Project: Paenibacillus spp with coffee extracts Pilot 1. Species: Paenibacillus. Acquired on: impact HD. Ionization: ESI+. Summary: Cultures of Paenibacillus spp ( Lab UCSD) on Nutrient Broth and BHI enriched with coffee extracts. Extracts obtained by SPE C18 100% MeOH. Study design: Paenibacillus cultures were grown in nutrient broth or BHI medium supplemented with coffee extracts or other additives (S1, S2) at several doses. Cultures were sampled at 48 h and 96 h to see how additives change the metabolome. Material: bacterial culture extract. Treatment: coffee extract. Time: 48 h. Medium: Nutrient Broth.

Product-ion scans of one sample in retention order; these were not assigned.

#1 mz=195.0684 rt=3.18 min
138.042 100
195.068 29
110.043 24
123.017 16
83.029 7
127.013 6
139.046 4
109.011 4
135.065 3
154.049 3
98.031 2
111.027 2
147.066 2
97.011 2

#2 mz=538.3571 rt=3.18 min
229.139 100
211.126 86
183.129 76
120.054 63
86.066 48
70.032 39
129.077 38
136.051 36
197.110 32
215.122 32
169.112 29
110.044 23
230.142 17
156.054 14

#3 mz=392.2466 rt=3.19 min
120.054 100
86.066 37
121.058 13
129.077 10
166.065 8
233.149 8
390.292 7
197.109 7
110.043 7
199.162 7
231.094 5
84.050 5
84.014 4
70.032 4

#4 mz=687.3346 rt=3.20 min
229.138 100
685.367 62
360.184 26
440.244 18
217.065 17
212.085 15
534.218 14
230.141 14
183.129 14
129.077 14
120.054 12
70.032 12
86.065 11
211.126 11

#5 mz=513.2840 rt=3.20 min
245.100 100
120.054 56
455.260 32
86.065 30
70.032 30
342.173 29
171.128 29
129.077 27
183.130 24
229.139 20
110.044 19
244.114 18
217.117 18
472.287 17

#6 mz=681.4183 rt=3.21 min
211.127 100
358.189 97
183.129 87
229.139 46
681.420 39
120.055 35
129.076 28
86.065 27
359.191 23
261.131 22
70.032 19
324.217 17
326.197 17
136.051 15

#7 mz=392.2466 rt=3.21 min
120.054 100
86.066 23
129.077 13
110.043 12
70.032 12
233.148 10
390.292 10
121.058 9
84.050 8
136.051 6
231.097 5
253.150 5
166.065 5
156.055 5

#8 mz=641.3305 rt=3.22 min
183.130 100
120.054 54
286.164 46
211.127 26
330.207 25
70.032 17
217.116 15
245.114 15
538.299 13
425.213 13
184.132 12
86.065 11
453.208 10
189.105 10

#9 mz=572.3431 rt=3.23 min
263.125 100
360.183 88
473.271 61
169.112 30
376.215 26
217.116 26
70.032 25
197.109 24
120.055 23
474.276 22
245.114 21
361.188 20
264.129 18
279.158 15

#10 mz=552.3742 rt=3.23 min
439.286 100
183.129 80
211.127 70
342.230 35
440.288 29
86.066 25
70.032 25
326.197 22
229.138 21
120.055 21
308.185 15
126.030 14
245.171 11
195.094 11

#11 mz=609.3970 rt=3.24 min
183.129 100
211.127 92
286.164 73
120.054 58
263.125 42
326.197 40
360.182 37
229.138 35
136.051 34
129.077 33
70.032 32
86.065 31
110.044 25
217.117 23

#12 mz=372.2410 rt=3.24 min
86.066 100
84.050 97
130.061 87
129.077 80
120.055 52
195.131 40
110.044 40
147.089 32
354.199 30
370.158 26
70.032 25
136.053 23
198.130 19
170.040 18

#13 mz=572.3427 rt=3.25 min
263.125 100
360.183 62
473.272 52
70.032 29
169.112 29
217.117 26
197.110 22
264.129 21
376.215 21
120.055 20
245.114 20
474.275 17
183.130 16
211.127 16

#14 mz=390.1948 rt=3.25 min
120.055 100
86.066 22
231.098 17
186.072 12
229.117 11
121.058 9
70.032 9
84.013 8
110.043 8
197.110 7
166.065 7
129.076 7
204.085 7
253.152 6

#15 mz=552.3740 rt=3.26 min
183.130 100
439.287 91
211.127 79
229.139 59
326.198 46
86.066 43
342.230 40
120.055 37
70.032 31
440.290 29
110.044 18
129.077 18
308.185 16
126.030 14

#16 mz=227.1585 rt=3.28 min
154.137 100
86.066 99
114.064 79
182.134 63
182.064 38
215.039 32
98.068 27
72.011 24
209.051 20
156.060 18
184.055 17
185.052 17
199.161 14
182.040 12

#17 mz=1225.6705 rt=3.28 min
1225.670 100
608.377 28
365.211 23
337.214 15
609.378 9
244.151 7
217.116 6
471.222 5
454.298 4
366.212 4
360.184 4
852.500 4
399.196 4
263.126 4

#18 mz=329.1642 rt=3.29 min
200.074 100
329.164 60
110.043 40
120.055 37
86.066 35
136.052 27
270.065 27
147.022 24
161.037 24
70.032 24
137.036 22
241.104 21
150.069 19
201.077 19

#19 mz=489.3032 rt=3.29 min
183.129 100
120.054 67
211.127 48
86.066 41
217.116 38
245.113 32
329.164 31
147.021 30
70.032 25
293.141 19
342.229 19
110.044 16
245.170 15
129.077 14

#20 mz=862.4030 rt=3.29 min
263.125 100
326.161 75
858.521 45
372.148 40
859.521 39
169.112 36
471.221 29
229.139 23
120.054 22
197.110 22
86.066 21
211.126 18
443.224 18
70.032 18

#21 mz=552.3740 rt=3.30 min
229.139 100
211.127 48
183.130 38
230.142 15
70.032 10
324.218 9
552.373 7
212.130 7
86.066 6
184.133 5
342.230 5
439.286 4
306.207 4
326.198 4

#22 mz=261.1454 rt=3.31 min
120.054 100
188.124 17
103.026 13
105.042 12
121.057 9
132.056 8
113.008 8
216.119 5
114.016 5
91.024 5
86.066 5
114.065 5
130.041 4
110.044 4

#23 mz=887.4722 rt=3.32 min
887.471 100
480.278 57
365.211 50
337.214 39
183.129 14
211.127 14
229.138 13
481.282 13
772.405 13
552.374 13
261.109 12
252.120 11
627.350 11
120.054 10

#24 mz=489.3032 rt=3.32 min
120.055 100
183.129 99
86.066 71
211.127 57
70.032 47
217.116 47
129.077 35
245.113 34
116.043 29
110.043 26
156.054 21
147.020 21
219.131 19
229.138 17

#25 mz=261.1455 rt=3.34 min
120.055 100
188.124 23
103.026 13
113.008 12
105.042 9
86.065 8
121.057 7
114.064 7
132.056 7
91.024 5
110.044 5
98.946 5
216.122 4
114.015 4

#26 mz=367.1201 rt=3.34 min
163.017 100
135.019 19
145.004 19
188.051 15
164.021 12
117.007 9
146.036 8
120.054 5
159.069 4
89.008 4
86.065 3
136.021 3
189.054 3
110.045 3

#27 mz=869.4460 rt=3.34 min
344.172 100
229.139 42
552.374 37
217.117 34
227.086 29
211.126 26
183.129 18
588.302 16
345.176 15
324.218 14
379.190 12
245.114 12
498.266 12
70.032 10

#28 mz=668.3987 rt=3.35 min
360.183 100
229.138 78
263.126 53
86.066 44
425.196 36
397.201 35
211.126 31
183.129 29
312.109 26
120.054 24
361.187 18
129.077 18
70.032 15
197.110 15

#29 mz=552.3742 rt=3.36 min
229.139 100
211.127 49
183.130 43
230.142 15
70.032 13
324.218 8
86.066 8
212.130 7
552.373 6
184.133 6
342.230 4
306.207 4
126.029 3
439.286 3

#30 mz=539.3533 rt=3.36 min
86.066 100
296.148 43
381.243 30
409.238 29
268.153 21
199.162 19
120.055 10
410.240 9
297.152 9
382.245 9
155.059 7
87.069 7
227.159 6
183.058 5

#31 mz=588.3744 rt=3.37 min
245.114 100
217.117 65
183.130 62
211.127 60
358.204 47
120.055 27
86.066 22
588.374 19
324.219 18
231.154 18
471.293 18
246.117 18
441.302 15
359.207 13

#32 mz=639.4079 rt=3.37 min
229.139 100
183.129 50
211.126 33
342.229 28
298.164 14
230.141 13
155.059 13
173.108 12
201.105 12
120.054 11
70.032 10
217.116 10
86.066 7
439.284 7

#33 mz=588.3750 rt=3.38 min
245.113 100
217.116 72
183.129 64
211.127 63
358.204 43
120.055 32
86.066 25
246.117 19
324.218 18
231.154 18
588.374 16
471.293 16
70.032 15
199.162 14

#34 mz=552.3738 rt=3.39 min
229.139 100
211.127 52
183.129 46
230.141 15
70.032 13
86.066 9
324.218 8
212.129 7
552.372 6
184.132 5
306.206 4
342.229 4
120.055 3
439.285 3

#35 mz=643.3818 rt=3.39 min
183.129 100
342.229 80
211.127 70
155.059 55
127.061 25
284.127 24
229.139 22
343.233 18
245.171 17
217.117 16
302.138 15
399.196 14
120.054 13
184.133 12

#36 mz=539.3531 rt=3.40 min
86.066 100
120.054 41
296.149 29
183.129 23
110.044 18
409.238 18
136.052 17
268.152 17
70.032 16
129.077 16
381.243 16
199.161 14
197.110 14
211.125 12

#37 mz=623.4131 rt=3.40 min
229.139 100
540.004 84
183.129 32
477.986 31
558.015 27
282.168 26
211.126 20
393.964 18
475.989 18
455.982 15
230.142 15
413.972 12
415.967 12
331.945 11

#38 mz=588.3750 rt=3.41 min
245.114 100
217.117 70
183.130 66
211.127 62
358.204 44
120.055 34
86.066 25
324.218 19
246.117 18
231.154 17
70.032 16
588.373 16
471.292 16
441.301 14

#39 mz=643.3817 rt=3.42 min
183.129 100
342.229 70
211.127 64
155.059 52
127.061 26
284.126 20
229.138 16
245.171 16
120.054 16
343.233 15
302.137 14
217.116 14
184.132 11
70.032 11

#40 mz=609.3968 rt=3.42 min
229.139 100
183.130 39
268.151 35
86.066 23
120.054 23
70.032 22
211.126 19
230.141 19
129.077 15
110.043 13
171.092 12
143.094 12
156.054 9
245.101 9

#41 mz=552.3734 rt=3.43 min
229.138 100
211.127 50
183.129 46
150.068 28
70.032 26
86.066 24
120.054 23
230.142 14
110.044 13
129.077 11
136.051 10
244.113 9
297.148 9
155.060 9

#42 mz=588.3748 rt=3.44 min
245.114 100
183.130 95
211.127 93
217.116 83
263.125 76
120.054 43
358.204 40
86.066 35
70.032 31
324.218 21
246.116 19
231.154 18
229.138 16
218.120 15

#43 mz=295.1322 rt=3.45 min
120.054 100
130.040 16
222.111 13
113.007 10
103.026 10
121.058 9
169.029 7
91.025 6
131.048 4
110.044 4
275.068 4
86.065 4
136.051 4
144.059 4

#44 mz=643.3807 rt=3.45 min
183.129 100
211.127 77
120.055 54
155.059 49
342.229 45
110.044 37
86.066 34
302.137 26
229.138 26
129.077 26
127.061 24
70.032 21
156.055 20
263.124 18

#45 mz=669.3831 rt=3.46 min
86.065 100
425.199 73
397.200 61
120.055 60
229.137 48
312.111 43
129.077 33
183.130 33
211.127 31
136.051 26
338.199 24
70.031 24
667.316 23
156.056 23

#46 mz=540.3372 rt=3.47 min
86.066 100
245.171 25
296.149 23
199.162 16
268.152 12
183.057 9
155.058 9
381.242 7
87.069 7
227.159 6
409.237 6
132.077 4
297.151 4
246.174 4

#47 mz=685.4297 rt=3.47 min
211.127 100
183.130 84
245.114 65
441.302 58
324.218 41
217.117 40
231.154 33
455.261 26
342.172 26
685.429 23
442.305 16
212.130 13
568.347 13
246.117 12

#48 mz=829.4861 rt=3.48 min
441.301 100
211.127 78
183.130 46
361.178 45
829.484 44
242.099 42
324.218 40
217.117 37
599.317 35
231.155 29
486.231 24
442.305 24
712.406 24
571.322 20

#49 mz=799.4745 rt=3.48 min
441.302 100
211.127 94
183.129 73
212.086 58
331.167 54
324.219 43
217.117 42
569.308 40
799.474 37
682.391 37
360.183 36
427.244 33
456.219 30
442.305 25

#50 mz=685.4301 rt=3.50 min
211.127 100
183.129 77
245.114 64
441.302 52
217.116 42
324.218 34
231.154 28
342.172 24
455.260 24
685.428 19
442.304 13
212.130 13
246.117 10
568.347 10

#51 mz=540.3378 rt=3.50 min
86.066 100
296.148 25
245.170 19
199.162 16
120.054 16
268.151 12
155.060 9
129.077 8
381.242 7
183.130 7
110.043 7
409.238 7
70.032 6
227.158 6

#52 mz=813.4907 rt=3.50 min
441.302 100
211.126 82
813.490 55
183.129 50
345.183 49
226.103 47
324.218 44
217.116 43
583.323 40
696.408 31
231.155 28
442.306 25
470.236 24
373.178 23

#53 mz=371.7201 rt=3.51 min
155.059 100
284.127 58
183.129 57
127.061 45
86.065 45
217.116 29
120.055 19
70.032 19
195.131 19
211.127 19
302.139 19
256.130 17
245.114 15
285.129 14

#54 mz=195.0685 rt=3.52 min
138.042 100
195.069 28
110.044 24
123.017 16
151.064 7
83.029 7
125.045 5
166.089 4
109.012 4
139.046 3
137.047 3
139.061 3
124.036 2
111.028 2

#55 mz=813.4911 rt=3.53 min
441.302 100
211.126 99
183.129 84
813.490 51
217.117 51
226.103 49
324.219 49
345.183 48
583.324 36
696.407 33
231.154 25
442.304 25
245.114 25
229.139 24

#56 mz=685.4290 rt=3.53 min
183.129 100
211.127 96
229.138 75
245.114 73
217.118 54
360.184 47
441.303 38
342.174 34
263.126 34
324.217 29
86.066 29
455.260 28
231.154 27
685.429 26

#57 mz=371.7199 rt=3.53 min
183.129 100
155.059 81
86.065 74
284.127 70
127.061 54
211.127 49
217.116 47
120.054 45
110.043 41
370.162 40
70.032 39
195.131 32
223.127 27
197.110 27

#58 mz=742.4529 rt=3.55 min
211.127 100
183.129 89
441.302 59
155.059 49
324.218 34
231.154 27
399.196 23
284.128 23
742.451 22
484.288 22
625.371 21
302.138 21
127.061 19
512.284 19

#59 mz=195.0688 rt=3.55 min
138.042 100
195.069 28
110.044 24
123.017 15
151.064 12
83.029 6
166.089 5
109.013 3
137.046 3
139.044 3
125.045 3
165.081 2
154.050 2
69.011 2

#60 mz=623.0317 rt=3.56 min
540.004 100
623.032 83
477.985 37
558.015 32
393.964 24
475.991 22
455.983 18
413.970 15
415.967 13
331.946 11
541.006 10
351.950 9
289.931 7
457.981 6

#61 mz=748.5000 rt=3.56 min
229.139 100
748.501 39
211.126 35
183.130 34
197.110 22
439.285 19
520.346 15
407.259 13
310.201 13
230.141 12
169.112 12
492.352 11
70.031 11
421.275 10

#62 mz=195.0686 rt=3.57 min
138.042 100
110.044 26
195.069 24
123.017 18
83.029 8
151.064 7
109.012 4
166.089 4
139.046 4
154.049 3
111.025 2
69.012 2
152.069 2
98.031 2

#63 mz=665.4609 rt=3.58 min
229.139 100
183.129 29
211.127 22
451.287 21
338.198 20
227.159 19
86.066 18
324.218 18
199.163 13
439.287 13
230.142 12
423.291 11
310.203 7
70.032 7

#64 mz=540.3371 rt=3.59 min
86.066 100
245.171 34
296.149 22
199.162 20
207.095 16
155.059 12
120.054 11
268.151 10
381.240 10
226.101 10
211.127 9
183.058 8
409.237 8
246.174 7

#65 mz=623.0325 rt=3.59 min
540.004 100
623.032 90
558.016 38
477.986 35
475.990 23
393.964 23
455.983 20
415.965 16
413.971 15
331.944 12
541.006 12
351.952 10
289.931 6
457.979 5

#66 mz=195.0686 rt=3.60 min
138.042 100
110.044 25
195.069 23
123.017 16
83.029 9
109.012 6
151.063 4
137.045 4
139.044 4
154.049 3
166.088 2
124.086 2
111.029 2
125.045 2

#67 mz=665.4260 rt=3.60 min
338.198 100
86.066 91
451.286 90
229.139 54
423.290 52
310.201 31
452.290 27
183.130 26
211.127 26
215.122 22
339.201 21
199.162 21
116.044 19
550.356 15

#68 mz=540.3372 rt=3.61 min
86.066 100
245.170 22
120.055 20
296.147 19
199.162 14
268.153 12
155.058 11
110.044 9
129.077 9
211.126 8
381.241 8
183.129 8
207.098 8
409.239 7

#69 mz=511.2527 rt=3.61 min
227.101 100
255.098 61
228.105 17
130.040 17
86.066 14
120.055 13
283.095 11
256.100 11
229.138 10
110.043 10
136.051 8
70.032 8
129.078 7
183.128 7

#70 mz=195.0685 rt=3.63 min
138.042 100
195.069 27
110.044 26
123.017 13
83.029 7
109.012 5
151.063 4
139.044 4
125.045 3
166.089 2
69.011 2
154.049 2
137.045 2
81.013 1

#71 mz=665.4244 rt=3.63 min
338.198 100
86.066 92
451.287 74
423.290 50
211.127 47
229.138 44
183.129 41
310.202 25
342.229 24
166.102 23
452.288 22
215.121 19
116.044 18
339.200 17

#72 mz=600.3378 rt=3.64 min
120.055 100
372.184 25
86.066 23
116.044 19
229.139 16
121.057 11
70.032 9
197.110 8
233.149 7
373.188 6
344.186 6
183.129 6
225.107 5
129.077 5

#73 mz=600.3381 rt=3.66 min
120.054 100
229.139 46
86.065 33
372.183 20
116.044 14
197.109 12
70.032 11
121.057 10
183.129 10
136.051 10
110.043 10
211.127 10
129.077 10
225.105 9

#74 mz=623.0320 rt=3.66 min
540.004 100
623.032 87
477.985 40
558.015 32
393.964 22
475.989 21
455.983 20
415.966 15
413.971 13
331.944 12
541.007 10
351.952 9
289.930 7
457.979 6

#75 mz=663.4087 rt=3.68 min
229.138 100
322.165 25
183.130 21
230.141 13
70.032 12
239.124 6
323.169 6
211.126 4
439.286 4
407.260 4
197.110 3
435.255 3
184.132 3
225.107 2

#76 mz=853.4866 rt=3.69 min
183.129 100
413.176 74
385.180 66
441.302 49
211.127 46
623.319 43
595.324 37
266.100 35
510.231 35
324.218 24
624.322 17
386.183 17
231.154 15
596.325 15

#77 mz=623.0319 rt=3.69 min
540.004 100
623.032 80
477.985 38
558.015 31
393.964 24
475.990 21
455.982 20
413.971 14
415.966 13
331.944 12
351.951 9
541.007 8
289.932 6
457.977 6

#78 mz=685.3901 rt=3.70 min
685.389 100
572.306 28
120.054 17
110.043 16
86.065 11
129.076 8
573.307 8
229.139 8
682.354 7
462.266 7
70.032 7
183.129 6
245.114 6
136.052 5

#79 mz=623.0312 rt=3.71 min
540.004 100
623.031 88
477.985 45
558.014 36
475.989 24
393.964 23
455.984 23
413.972 16
415.966 14
331.944 11
541.007 11
351.951 8
457.977 7
120.055 6

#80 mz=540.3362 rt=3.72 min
86.066 100
120.054 36
70.032 23
296.148 22
211.129 21
110.043 21
183.129 20
245.170 18
195.069 17
229.139 16
136.051 14
199.162 13
156.055 13
129.077 13

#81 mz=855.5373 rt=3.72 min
211.127 100
441.302 98
183.129 85
855.536 78
324.218 67
217.116 42
625.370 41
387.231 34
512.286 34
738.458 28
231.155 26
245.114 23
597.374 23
268.152 22

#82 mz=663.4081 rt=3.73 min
229.139 100
86.065 45
183.131 40
120.055 34
322.167 27
70.032 27
129.077 25
110.045 25
211.125 24
661.317 20
136.052 18
263.124 17
244.113 16
197.108 15

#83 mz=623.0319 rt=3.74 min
540.004 100
623.031 86
477.985 36
558.015 33
393.964 24
475.990 21
455.983 19
413.971 15
415.966 14
331.944 12
541.005 10
351.951 9
289.931 8
457.980 7

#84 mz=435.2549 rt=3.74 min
207.095 100
335.184 76
151.100 39
222.094 24
120.055 14
208.097 13
179.098 13
336.186 12
110.044 9
165.081 8
292.189 8
193.079 7
435.259 7
129.076 7

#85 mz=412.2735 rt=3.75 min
154.099 100
182.098 68
70.032 36
110.043 17
120.054 16
155.103 14
183.100 12
129.076 12
86.066 11
84.049 9
195.068 8
410.149 8
130.039 7
410.185 7

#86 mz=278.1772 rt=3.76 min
191.066 100
218.092 68
233.116 67
117.043 60
205.082 56
105.042 50
91.024 43
179.065 38
203.067 37
155.063 35
204.075 34
178.058 33
192.072 28
129.045 26

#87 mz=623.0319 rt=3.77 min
540.004 100
623.032 84
477.984 39
558.015 34
393.964 24
475.990 23
455.983 19
413.971 15
415.966 14
331.943 12
351.951 10
541.005 10
457.978 6
289.932 6

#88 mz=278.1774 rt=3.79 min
191.066 100
218.092 67
117.043 60
233.116 56
105.042 54
205.083 52
91.024 47
204.075 36
155.063 35
179.065 35
203.067 35
178.058 32
192.072 29
129.045 23

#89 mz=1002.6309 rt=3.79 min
1002.630 100
760.464 4
489.304 3
671.417 2
761.467 2
873.552 2
689.427 2
590.352 2
390.232 2
293.173 2
180.081 2
572.341 1
229.139 1
392.247 1

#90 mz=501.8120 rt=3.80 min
86.066 100
120.055 60
180.081 39
132.078 38
245.171 35
157.111 31
152.085 27
487.285 25
110.044 23
293.173 20
246.099 19
185.109 19
211.126 19
278.177 18

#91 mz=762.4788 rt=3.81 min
229.139 100
183.129 77
211.127 48
120.054 45
86.065 45
421.238 39
129.078 29
195.070 29
760.403 26
760.434 25
278.176 23
136.051 21
759.415 20
184.087 18
